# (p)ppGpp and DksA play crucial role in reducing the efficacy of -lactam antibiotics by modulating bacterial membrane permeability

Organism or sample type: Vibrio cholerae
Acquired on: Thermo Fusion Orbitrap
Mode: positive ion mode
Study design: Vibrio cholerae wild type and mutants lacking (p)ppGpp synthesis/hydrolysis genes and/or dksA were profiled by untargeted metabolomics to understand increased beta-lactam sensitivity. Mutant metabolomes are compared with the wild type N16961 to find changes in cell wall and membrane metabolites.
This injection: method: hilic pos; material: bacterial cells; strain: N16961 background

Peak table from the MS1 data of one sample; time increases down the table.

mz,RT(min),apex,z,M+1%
569.9320,6.41,9.3e3,-,-
687.9375,6.41,8.8e3,-,-
671.9636,6.41,8.5e3,-,-
434.9258,6.44,8.2e4,-,-
500.1755,6.44,8.1e4,1,21
110.0714,6.44,5.3e4,-,-
214.0589,6.44,4.6e4,-,-
418.9518,6.44,3.7e4,-,-
427.9079,6.44,2.4e4,-,-
525.8851,6.44,1.7e4,-,-
274.1875,6.44,1.3e4,-,-
411.9340,6.44,1.3e4,-,-
607.8879,6.44,1.3e4,-,-
436.9237,6.44,1.1e4,-,-
474.8798,6.44,7.4e3,-,-
291.1299,6.47,8.7e4,-,-
266.1057,6.47,8.2e4,-,-
429.1384,6.47,6.5e4,1,14
246.1271,6.47,5.1e4,-,-
472.8816,6.47,3.8e4,-,-
570.8586,6.47,2.9e4,-,-
554.8847,6.47,1.6e4,-,-
668.8357,6.47,1.2e4,-,-
706.7913,6.47,1.1e4,-,-
139.1230,6.47,7.8e3,-,-
427.0953,6.50,9.2e4,-,-
506.7827,6.50,3.5e4,-,-
272.8729,6.50,2.7e4,-,-
456.9077,6.50,2.7e4,-,-
465.0512,6.50,2.6e4,-,-
490.8086,6.50,2.4e4,-,-
392.8317,6.50,2.3e4,-,-
525.2599,6.50,2.3e4,-,-
256.8989,6.50,2.1e4,-,-
608.8146,6.50,1.2e4,-,-
626.7416,6.50,1.0e4,-,-
292.8182,6.50,1.0e4,-,-
242.2843,6.50,1.0e4,-,-
354.2851,6.50,9.7e3,-,-
778.6481,6.50,9.5e3,-,-
160.9202,6.50,9.0e3,-,-
274.2741,6.50,8.4e3,-,-
234.9082,6.50,7.1e3,-,-
441.1109,6.50,6.8e3,-,-
111.0554,6.53,8.4e4,-,-
176.8941,6.53,6.9e4,-,-
320.1453,6.53,6.9e4,-,-
446.7615,6.53,6.3e4,-,-
544.7386,6.53,6.0e4,-,-
528.7646,6.53,5.1e4,-,-
312.8269,6.53,4.7e4,-,-
408.8057,6.53,3.9e4,-,-
278.8809,6.53,3.2e4,-,-
264.0900,6.53,3.2e4,-,-
180.0866,6.53,2.6e4,-,-
566.7206,6.53,2.4e4,-,-
108.0557,6.53,2.2e4,-,-
371.3157,6.53,2.0e4,-,-
448.7596,6.53,2.0e4,-,-
664.6976,6.53,1.7e4,-,-
512.7906,6.53,1.7e4,-,-
546.7364,6.53,1.6e4,-,-
702.6533,6.53,1.5e4,-,-
680.6716,6.53,1.4e4,-,-
246.0795,6.53,1.4e4,-,-
550.7465,6.53,1.3e4,-,-
194.0326,6.53,1.3e4,-,-
432.7856,6.53,1.3e4,-,-
648.7238,6.53,1.3e4,-,-
642.7157,6.53,1.2e4,-,-
530.7626,6.53,1.0e4,-,-
410.8037,6.53,1.0e4,-,-
382.8500,6.53,9.5e3,-,-
283.2245,6.53,9.1e3,-,-
370.8409,6.53,8.9e3,-,-
508.7806,6.53,8.2e3,-,-
522.6916,6.53,7.2e3,-,-
800.6307,6.53,6.7e3,-,-
306.2429,6.53,6.7e3,-,-
376.8579,6.53,6.5e3,-,-
256.2635,6.53,6.3e3,-,-
486.7157,6.53,6.3e3,-,-
762.6741,6.53,6.3e3,-,-
560.6478,6.53,5.8e3,-,-
465.9928,6.53,5.7e3,-,-
430.7876,6.56,6.0e4,-,-
582.6946,6.56,2.5e4,-,-
468.7435,6.56,2.4e4,-,-
296.8529,6.56,2.3e4,-,-
414.8137,6.56,2.2e4,-,-
360.9782,6.56,1.6e4,-,-
230.0424,6.56,1.4e4,-,-
290.1712,6.56,1.3e4,-,-
452.7696,6.56,1.3e4,-,-
568.7184,6.56,1.1e4,-,-
604.6769,6.56,1.0e4,-,-
433.2415,6.56,9.3e3,-,-
237.9788,6.56,8.7e3,-,-
276.8442,6.56,7.4e3,-,-
384.8657,6.56,7.3e3,-,-
411.7805,6.56,6.7e3,-,-
426.8973,6.56,6.4e3,-,-
504.7202,6.56,6.1e3,-,-
384.7613,6.59,3.2e4,-,-
416.9152,6.59,2.0e4,-,-
484.7175,6.59,1.9e4,-,-
277.2652,6.59,1.7e4,-,-
370.7849,6.59,1.7e4,-,-
142.9481,6.59,1.7e4,-,-
199.0012,6.59,1.5e4,-,-
158.0965,6.59,1.2e4,-,-
254.1611,6.59,1.2e4,-,-
542.6763,6.59,1.2e4,-,-
520.6941,6.59,9.5e3,-,-
116.0819,6.59,9.3e3,-,-
526.7022,6.59,8.3e3,-,-
558.6501,6.59,8.1e3,-,-
498.6473,6.59,8.1e3,-,-
400.9413,6.59,7.9e3,-,-
470.7417,6.59,6.8e3,-,-
268.9462,6.59,6.8e3,-,-
506.6996,6.59,6.4e3,-,-
108.0809,6.59,6.1e3,-,-
332.8107,6.62,3.0e4,-,-
164.1281,6.62,2.9e4,-,-
368.7874,6.62,2.8e4,-,-
424.7148,6.62,1.5e4,-,-
316.8368,6.62,1.4e4,-,-
352.8135,6.62,1.2e4,-,-
337.3142,6.62,7.9e3,-,-
275.8475,6.62,7.4e3,-,-
139.0754,6.62,7.0e3,-,-
174.0873,6.62,5.7e3,-,-
214.8499,6.65,4.3e4,-,-
406.7433,6.65,2.8e4,-,-
288.7819,6.65,2.1e4,-,-
408.7408,6.65,1.9e4,-,-
386.7589,6.65,1.7e4,-,-
259.2268,6.65,1.5e4,-,-
390.7693,6.65,1.5e4,-,-
216.2264,6.65,1.3e4,-,-
496.6497,6.65,1.0e4,-,-
99.0806,6.65,9.0e3,-,-
125.0710,6.65,8.5e3,-,-
544.6738,6.65,7.5e3,-,-
207.1591,6.65,7.2e3,-,-
458.6939,6.65,6.8e3,-,-
75.0554,6.65,6.6e3,-,-
101.0962,6.65,6.4e3,-,-
235.1904,6.65,6.3e3,-,-
110.0602,6.65,5.6e3,-,-
210.1700,6.68,2.9e4,-,-
175.1329,6.68,1.2e4,-,-
480.6759,6.68,1.0e4,-,-
392.7669,6.68,8.9e3,-,-
298.0088,6.68,6.9e3,-,-
446.6968,6.68,6.9e3,-,-
195.1228,6.68,6.8e3,-,-
145.0972,6.68,6.7e3,-,-
527.1584,6.71,3.3e4,-,-
679.0652,6.71,3.3e4,-,-
487.1658,6.71,3.0e4,-,-
325.1129,6.71,2.8e4,-,-
422.7172,6.71,2.2e4,-,-
254.8365,6.71,1.5e4,-,-
132.1150,6.71,1.3e4,-,-
213.2074,6.71,1.0e4,-,-
292.2200,6.71,8.1e3,-,-
248.8285,6.71,7.4e3,-,-
221.1384,6.71,7.1e3,-,-
255.2431,6.71,6.5e3,-,-
115.0885,6.71,6.4e3,-,-
309.2466,6.71,6.2e3,-,-
179.0638,6.71,5.9e3,-,-
168.1495,6.74,6.3e4,1,13
630.1686,6.74,3.3e4,-,-
418.2297,6.74,2.1e4,-,-
161.1285,6.74,1.9e4,-,-
178.0355,6.74,1.1e4,-,-
293.1748,6.74,8.9e3,-,-
334.8088,6.74,8.6e3,-,-
144.1020,6.74,8.6e3,-,-
289.2374,6.74,6.4e3,-,-
544.6556,6.74,6.3e3,-,-
114.0663,6.74,5.9e3,-,-
72.0445,6.74,5.9e3,-,-
234.1337,6.74,5.6e3,-,-
100.0758,6.77,9.3e4,-,-
215.2230,6.77,8.2e4,-,-
115.0948,6.77,7.4e4,-,-
347.1925,6.77,3.9e4,-,-
272.8079,6.77,1.6e4,-,-
107.0704,6.77,1.5e4,-,-
482.6732,6.77,1.2e4,-,-
170.0964,6.77,7.7e3,-,-
348.7380,6.77,7.0e3,-,-
537.1657,6.77,6.8e3,-,-
134.0635,6.77,6.8e3,-,-
293.2879,6.80,3.9e4,-,-
270.8104,6.80,3.6e4,-,-
180.9039,6.80,2.6e4,-,-
309.1081,6.80,2.3e4,-,-
198.8760,6.80,1.8e4,-,-
137.1325,6.80,1.5e4,-,-
308.7843,6.80,1.4e4,-,-
141.1638,6.80,1.2e4,-,-
296.3060,6.80,1.2e4,-,-
129.1387,6.80,1.1e4,-,-
436.6470,6.80,1.0e4,-,-
282.2217,6.80,8.3e3,-,-
306.3004,6.80,8.1e3,-,-
122.0714,6.80,7.9e3,-,-
205.0859,6.80,7.8e3,-,-
199.2057,6.80,7.4e3,-,-
370.7667,6.80,7.1e3,-,-
290.2690,6.80,7.1e3,-,-
464.7019,6.80,6.8e3,-,-
348.7590,6.80,6.8e3,-,-
286.7844,6.83,4.1e4,-,-
344.7431,6.83,2.4e4,-,-
346.7404,6.83,2.0e4,-,-
280.1625,6.83,1.4e4,-,-
328.7691,6.83,1.2e4,-,-
211.1917,6.83,1.1e4,-,-
218.8599,6.83,1.0e4,-,-
244.7870,6.83,9.4e3,-,-
139.9148,6.83,8.2e3,-,-
172.1526,6.83,8.2e3,-,-
444.6993,6.83,8.1e3,-,-
188.8254,6.83,7.1e3,-,-
237.0904,6.85,8.9e4,-,-
233.1496,6.85,3.6e4,-,-
463.1459,6.85,3.4e4,-,-
96.9219,6.85,1.9e4,-,-
306.7872,6.85,1.8e4,-,-
215.1754,6.85,1.8e4,-,-
324.7585,6.85,1.6e4,-,-
322.7611,6.85,1.4e4,-,-
420.6730,6.85,1.3e4,-,-
313.0023,6.85,1.1e4,-,-
418.6756,6.85,1.1e4,-,-
246.7841,6.85,9.2e3,-,-
330.7664,6.85,9.2e3,-,-
125.1074,6.85,8.8e3,-,-
263.2493,6.85,8.5e3,-,-
404.6991,6.85,7.2e3,-,-
494.6056,6.85,7.0e3,-,-
142.0350,6.85,6.8e3,-,-
556.6060,6.85,5.8e3,-,-
438.6445,6.85,5.7e3,-,-
163.1329,6.88,5.8e4,-,-
289.2738,6.88,2.3e4,-,-
275.0463,6.88,2.1e4,-,-
226.8208,6.88,1.4e4,-,-
445.1201,6.88,1.4e4,-,-
253.0853,6.88,1.2e4,-,-
215.1254,6.88,1.1e4,-,-
180.1594,6.88,8.8e3,-,-
187.1264,6.88,8.2e3,-,-
452.3219,6.88,8.0e3,-,-
327.0082,6.88,7.0e3,-,-
422.6705,6.88,6.5e3,-,-
402.7018,6.88,6.2e3,-,-
276.1959,6.88,6.0e3,-,-
81.0700,6.88,5.9e3,-,-
141.0659,6.88,5.8e3,-,-
191.1026,6.91,8.7e4,-,-
667.2293,6.91,6.1e4,-,-
419.3157,6.91,5.0e4,1,29
129.1023,6.91,2.8e4,-,-
217.1547,6.91,2.2e4,-,-
146.1652,6.91,2.1e4,-,-
229.0586,6.91,1.6e4,-,-
297.2398,6.91,1.6e4,-,-
225.1962,6.91,1.1e4,-,-
252.1806,6.91,8.6e3,-,-
364.7121,6.91,8.1e3,-,-
315.2531,6.91,7.9e3,-,-
98.9190,6.91,7.6e3,-,-
176.0931,6.91,7.6e3,-,-
200.8939,6.91,7.0e3,-,-
133.0860,6.91,6.7e3,-,-
323.2986,6.91,6.7e3,-,-
142.0863,6.91,6.7e3,-,-
386.6940,6.91,6.6e3,-,-
152.8883,6.91,6.5e3,-,-
322.7140,6.91,6.5e3,-,-
282.2792,6.91,6.2e3,-,-
72.0809,6.94,6.5e4,-,-
279.0934,6.94,6.0e4,1,22
128.0707,6.94,4.6e4,-,-
464.1432,6.94,2.4e4,1,27
144.9275,6.94,2.4e4,-,-
85.1013,6.94,1.7e4,-,-
199.1693,6.94,1.6e4,-,-
131.0816,6.94,1.6e4,-,-
310.7639,6.94,1.4e4,-,-
384.6963,6.94,1.4e4,-,-
302.7507,6.94,1.2e4,-,-
228.8180,6.94,1.0e4,-,-
104.9924,6.94,1.0e4,-,-
274.8265,6.94,9.2e3,-,-
334.6935,6.94,7.0e3,-,-
226.1802,6.94,6.6e3,-,-
136.0757,6.94,6.3e3,-,-
318.7195,6.94,6.1e3,-,-
173.0921,6.94,5.6e3,-,-
149.0234,6.97,3.3e4,-,-
273.2425,6.97,2.7e4,1,17
308.7665,6.97,2.6e4,-,-
234.8339,6.97,2.5e4,-,-
360.7170,6.97,2.1e4,-,-
260.7608,6.97,1.9e4,-,-
362.7144,6.97,1.9e4,-,-
287.2217,6.97,1.6e4,-,-
262.7581,6.97,1.5e4,-,-
292.7925,6.97,1.5e4,-,-
247.2268,6.97,1.5e4,-,-
382.6988,6.97,1.4e4,-,-
264.2534,6.97,1.1e4,-,-
336.6906,6.97,1.1e4,-,-
84.0809,6.97,9.0e3,-,-
98.0714,6.97,9.0e3,-,-
316.7274,6.97,8.1e3,-,-
300.7534,6.97,8.0e3,-,-
434.6496,6.97,7.3e3,-,-
282.8397,6.97,7.1e3,-,-
334.3034,6.97,6.2e3,-,-
324.7405,7.00,3.7e4,-,-
326.7379,7.00,2.9e4,-,-
290.8004,7.00,2.7e4,-,-
242.7948,7.00,2.5e4,-,-
304.2483,7.00,2.0e4,-,-
244.7919,7.00,2.0e4,-,-
400.6704,7.00,2.0e4,-,-
398.6730,7.00,1.8e4,-,-
402.6680,7.00,1.5e4,-,-
372.7462,7.00,1.5e4,-,-
250.8653,7.00,1.3e4,-,-
292.7980,7.00,1.2e4,-,-
364.7330,7.00,1.2e4,-,-
217.1071,7.00,1.1e4,-,-
318.7247,7.00,1.0e4,-,-
139.1482,7.00,9.8e3,-,-
334.7903,7.00,8.8e3,-,-
153.1274,7.00,7.4e3,-,-
388.7200,7.03,5.8e4,-,-
390.7177,7.03,3.6e4,-,-
380.7070,7.03,2.1e4,-,-
424.6968,7.03,1.9e4,-,-
426.6944,7.03,1.7e4,-,-
382.7048,7.03,1.5e4,-,-
312.8083,7.03,1.4e4,-,-
196.9524,7.03,1.3e4,-,-
231.0994,7.06,8.6e4,-,-
306.7743,7.06,8.5e4,-,-
476.7441,7.06,7.7e4,-,-
638.7010,7.06,5.7e4,-,-
350.7641,7.06,5.5e4,-,-
370.7539,7.06,5.3e4,-,-
450.7205,7.06,4.5e4,-,-
612.6767,7.06,4.4e4,-,-
550.6766,7.06,4.3e4,-,-
576.7005,7.06,4.2e4,-,-
378.7859,7.06,4.1e4,-,-
308.7720,7.06,4.1e4,-,-
278.8298,7.06,4.0e4,-,-
676.6567,7.06,3.8e4,-,-
252.8056,7.06,3.6e4,-,-
478.7423,7.06,3.4e4,-,-
452.7181,7.06,3.3e4,-,-
352.7617,7.06,3.2e4,-,-
448.7413,7.06,3.1e4,-,-
650.6331,7.06,2.8e4,-,-
552.6746,7.06,2.8e4,-,-
614.6750,7.06,2.8e4,-,-
294.9294,7.06,2.7e4,-,-
512.7210,7.06,2.4e4,-,-
416.7418,7.06,2.3e4,-,-
538.7448,7.06,2.1e4,-,-
678.6549,7.06,2.1e4,-,-
450.7388,7.06,2.0e4,-,-
712.6333,7.06,1.9e4,-,-
266.8392,7.09,8.9e4,-,-
474.7649,7.09,8.5e4,-,-
474.7835,7.09,8.1e4,-,-
138.9195,7.09,7.2e4,-,-
114.8939,7.09,6.8e4,-,-
432.8511,7.09,6.0e4,-,-
634.7422,7.09,5.7e4,-,-
350.7826,7.09,5.5e4,-,-
510.7416,7.09,4.1e4,-,-
674.6772,7.09,3.8e4,-,-
483.0760,7.09,3.5e4,-,-
168.8622,7.09,3.4e4,-,-
610.6970,7.09,3.1e4,-,-
536.7653,7.09,2.9e4,-,-
458.7894,7.09,2.7e4,-,-
404.7512,7.09,2.7e4,-,-
676.6755,7.09,2.0e4,-,-
